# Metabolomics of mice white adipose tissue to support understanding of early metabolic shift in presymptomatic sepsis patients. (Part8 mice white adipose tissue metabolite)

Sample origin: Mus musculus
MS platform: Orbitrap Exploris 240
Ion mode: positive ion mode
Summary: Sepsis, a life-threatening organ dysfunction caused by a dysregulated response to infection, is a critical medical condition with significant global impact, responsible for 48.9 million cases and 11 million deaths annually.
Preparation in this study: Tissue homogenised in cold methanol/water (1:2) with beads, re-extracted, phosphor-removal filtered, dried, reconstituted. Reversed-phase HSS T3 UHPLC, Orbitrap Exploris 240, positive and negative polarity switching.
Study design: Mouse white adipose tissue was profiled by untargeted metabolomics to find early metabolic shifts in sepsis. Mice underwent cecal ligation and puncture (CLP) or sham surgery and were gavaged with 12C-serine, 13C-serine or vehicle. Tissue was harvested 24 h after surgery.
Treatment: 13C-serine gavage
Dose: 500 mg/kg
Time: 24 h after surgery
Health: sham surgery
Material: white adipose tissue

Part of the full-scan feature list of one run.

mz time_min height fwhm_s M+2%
420.931 1.15 5.4e5 3 -
196.968 1.15 5.0e5 3 -
125.000 1.15 4.3e5 3 -
185.071 1.15 4.2e5 3 -
109.076 1.15 3.8e5 3 -
273.969 1.15 3.5e5 3 -
369.991 1.15 3.1e5 3 -
367.139 1.15 2.7e5 3 -
405.968 1.15 2.7e5 3 -
422.928 1.15 2.6e5 3 -
348.909 1.15 2.1e5 3 -
335.022 1.15 1.9e5 3 -
363.007 1.15 1.7e5 2 -
371.988 1.15 1.6e5 3 -
197.952 1.15 1.3e5 3 -
291.980 1.15 1.1e5 2 -
283.998 1.15 1.1e5 3 -
376.051 1.15 1.0e5 3 -
204.087 1.15 9.1e4 3 -
146.982 1.15 7.9e4 3 -
111.055 1.15 6.9e4 4 -
216.063 1.16 4.9e5 3 -
362.009 1.16 3.4e5 2 -
92.016 1.16 2.5e5 3 -
272.089 1.16 2.2e5 3 -
101.071 1.18 4.9e5 3 -
74.060 1.18 3.8e5 2 -
148.097 1.18 3.3e5 4 -
326.108 1.18 1.5e5 3 -
290.087 1.18 1.2e5 4 -
189.980 1.18 7.1e4 3 -
69.045 1.20 3.4e5 9 -
169.058 1.20 2.2e5 3 -
148.074 1.20 1.3e5 3 -
247.001 1.20 1.0e5 3 -
308.098 1.20 7.4e4 3 -
102.055 1.21 5.1e5 3 -
89.964 1.21 4.6e5 7 -
102.091 1.21 3.3e5 3 -
132.066 1.21 2.6e5 3 -
203.139 1.21 2.4e5 3 -
106.086 1.21 1.3e5 3 -
172.992 1.21 1.2e5 14 -
263.074 1.21 1.1e5 3 -
296.066 1.22 7.5e5 3 -
192.123 1.22 3.9e5 3 -
348.006 1.22 2.5e5 2 -
125.001 1.22 2.2e5 2 -
124.087 1.22 1.9e5 2 -
158.092 1.22 1.8e5 3 -
358.035 1.22 1.6e5 3 -
247.058 1.22 1.2e5 3 -
176.116 1.22 1.2e5 3 -
118.966 1.22 7.9e4 15 -
178.107 1.22 7.4e4 3 -
104.071 1.23 7.4e5 2 -
198.097 1.23 5.7e5 3 -
180.087 1.23 3.7e5 3 -
140.143 1.23 3.3e5 3 -
135.081 1.23 2.1e5 3 -
198.124 1.23 1.7e5 3 -
247.985 1.23 1.4e5 3 -
86.060 1.23 1.4e5 5 -
280.995 1.23 1.2e5 5 -
145.050 1.23 9.6e4 4 -
152.086 1.23 7.3e4 3 -
383.116 1.24 1.4e5 3 -
229.049 1.24 8.0e4 3 -
132.102 1.25 4.8e5 3 -
121.072 1.25 3.1e5 3 -
219.027 1.25 1.8e5 4 -
160.097 1.25 1.6e5 7 -
177.967 1.25 1.1e5 3 -
220.997 1.26 5.5e5 3 -
174.991 1.26 5.1e5 3 -
160.964 1.26 4.7e5 3 -
193.002 1.26 4.2e5 3 -
212.965 1.26 3.0e5 3 -
148.114 1.26 2.9e5 2 -
178.975 1.26 1.9e5 3 -
150.936 1.26 1.0e5 3 -
168.946 1.26 9.3e4 3 -
132.969 1.26 8.6e4 4 -
227.114 1.27 1.7e5 5 -
90.091 1.27 1.1e5 4 -
460.833 1.27 9.2e4 4 -
136.986 1.27 6.7e4 9 -
105.104 1.28 5.5e5 4 -
221.186 1.28 3.7e5 3 -
140.068 1.28 1.7e5 3 -
119.084 1.28 1.2e5 4 -
306.895 1.28 1.0e5 4 -
73.969 1.29 3.2e5 12 -
565.863 1.29 1.2e5 5 -
90.971 1.29 7.9e4 15 -
150.113 1.29 7.7e4 3 -
159.076 1.31 1.8e5 3 -
505.830 1.31 1.6e5 5 -
176.103 1.31 1.5e5 3 -
241.130 1.32 6.6e5 3 -
118.061 1.32 3.6e5 3 -
173.042 1.33 6.7e5 3 -
132.102 1.33 4.8e5 3 -
164.128 1.33 2.1e5 3 -
168.087 1.33 1.4e5 3 -
204.087 1.34 2.0e5 3 -
264.873 1.34 1.2e5 6 -
186.076 1.34 9.6e4 3 -
263.889 1.34 8.7e4 7 -
150.076 1.34 8.4e4 3 -
133.050 1.34 6.7e4 3 -
89.964 1.35 5.5e5 14 -
113.000 1.35 3.3e5 3 -
187.037 1.35 3.0e5 3 -
244.079 1.35 1.4e5 3 -
220.082 1.35 7.0e4 3 -
130.086 1.36 3.0e5 5 -
260.074 1.36 6.7e4 3 -
181.033 1.37 5.8e5 3 -
104.071 1.37 5.0e5 3 -
87.044 1.37 3.6e5 3 -
159.051 1.37 3.3e5 3 -
116.045 1.37 2.4e5 4 -
239.021 1.38 5.5e5 3 -
119.959 1.38 2.2e5 21 -
114.055 1.38 2.1e5 5 -
191.972 1.38 1.9e5 5 -
90.948 1.38 1.2e5 5 -
159.946 1.38 1.1e5 20 -
72.937 1.38 1.0e5 39 -
203.086 1.40 4.5e5 4 -
184.094 1.40 3.1e5 2 -
68.130 1.40 2.6e5 3 -
66.116 1.40 2.3e5 3 -
66.115 1.40 1.9e5 3 -
68.129 1.40 1.9e5 4 -
292.904 1.40 1.7e5 5 -
88.076 1.41 6.9e5 3 -
163.110 1.41 5.9e5 3 -
140.070 1.41 1.3e5 4 -
121.954 1.41 1.1e5 22 -
188.176 1.42 2.9e5 3 -
247.042 1.43 5.1e5 3 -
187.058 1.44 2.0e5 2 -
224.076 1.44 1.4e5 7 -
73.969 1.45 3.6e5 10 -
118.943 1.45 1.8e5 28 -
189.039 1.45 1.4e5 15 -
360.150 1.46 1.1e5 5 -
126.055 1.46 8.6e4 4 -
204.087 1.47 6.1e5 4 -
186.076 1.47 3.6e5 4 -
162.076 1.47 2.9e5 3 -
244.079 1.47 2.6e5 3 -
222.097 1.47 2.0e5 3 -
144.066 1.47 1.9e5 5 -
215.995 1.47 1.4e5 3 -
252.144 1.47 1.2e5 3 -
168.066 1.47 1.2e5 4 -
117.068 1.47 8.6e4 2 -
89.964 1.49 5.5e5 3 -
80.049 1.49 3.0e5 27 -
169.061 1.49 1.1e5 4 -
189.135 1.50 3.2e5 2 -
173.042 1.50 2.2e5 3 -
201.087 1.50 1.7e5 3 -
120.066 1.50 1.2e5 3 -
168.087 1.50 8.6e4 3 -
69.045 1.51 5.3e5 152 -
111.055 1.51 2.4e5 3 -
177.956 1.51 1.7e5 39 -
242.087 1.51 9.9e4 15 -
176.128 1.52 2.2e5 3 -
154.059 1.52 8.4e4 4 -
129.066 1.53 3.2e5 3 -
227.125 1.54 5.1e5 2 -
136.048 1.54 1.1e5 4 -
162.956 1.55 6.1e5 4 -
100.076 1.55 5.0e5 3 -
87.044 1.55 4.4e5 3 -
80.049 1.55 3.6e5 4 -
141.066 1.55 2.9e5 3 -
147.121 1.55 2.8e5 2 -
232.001 1.55 2.7e5 3 -
163.940 1.55 2.6e5 4 -
252.144 1.55 2.2e5 4 -
134.961 1.55 2.1e5 16 -
127.050 1.55 1.8e5 2 -
188.128 1.55 1.7e5 3 -
119.959 1.55 1.5e5 28 -
147.076 1.55 1.4e5 3 -
90.971 1.55 1.2e5 179 -
112.087 1.55 1.1e5 3 -
72.961 1.55 1.1e5 13 -
112.051 1.55 9.5e4 3 -
146.937 1.55 9.3e4 37 -
83.060 1.55 9.1e4 5 -
152.071 1.55 8.4e4 6 -
181.951 1.55 7.4e4 3 -
322.879 1.55 7.3e4 177 -
